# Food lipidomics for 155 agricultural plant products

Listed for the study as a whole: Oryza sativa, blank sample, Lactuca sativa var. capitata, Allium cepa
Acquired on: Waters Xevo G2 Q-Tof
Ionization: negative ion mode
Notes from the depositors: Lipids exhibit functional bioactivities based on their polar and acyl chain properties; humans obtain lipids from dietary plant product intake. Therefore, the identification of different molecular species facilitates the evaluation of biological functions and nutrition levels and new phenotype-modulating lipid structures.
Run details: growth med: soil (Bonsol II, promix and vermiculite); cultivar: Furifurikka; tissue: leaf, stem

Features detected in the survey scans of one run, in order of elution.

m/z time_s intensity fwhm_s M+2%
137.0083 114 1.6e2 3 -
540.3252 114 6.5e2 3 -
162.8413 114 4.8e2 3 -
132.8678 114 1.9e2 2 -
143.8657 115 1.6e2 1 -
136.0531 115 1.9e2 5 -
144.8750 115 3.6e2 3 -
671.4598 115 2.9e2 3 -
221.8453 115 2.6e2 1 -
182.9196 115 2.2e2 1 -
322.7163 115 1.5e2 2 -
109.0389 116 3.9e2 2 -
695.4659 116 4.3e2 4 -
180.9233 116 3.0e2 1 -
143.8656 118 1.9e2 3 -
671.4610 118 3.8e2 1 -
102.9515 119 3.4e2 1 -
106.0413 119 1.6e2 10 -
189.8559 119 4.0e2 4 -
132.8679 119 1.6e2 3 -
109.0413 120 5.8e2 8 -
669.4422 120 1.7e2 3 -
696.4610 120 2.1e2 3 -
485.2783 120 2.1e2 3 -
257.8177 121 1.7e2 3 -
134.8657 121 1.6e2 3 -
593.4049 121 3.2e2 3 -
322.7153 121 2.4e2 5 -
671.4714 122 3.7e2 3 -
381.2376 122 3.0e2 3 -
162.8391 122 6.7e2 7 -
661.3126 122 3.4e2 3 -
213.1911 122 1.6e2 5 -
213.1844 123 4.3e2 4 -
448.0471 123 4.2e2 5 -
871.4813 123 1.7e2 3 -
509.0553 123 1.6e2 4 -
141.8687 123 3.0e2 7 -
906.4722 123 2.0e2 4 -
916.4988 124 4.7e2 4 -
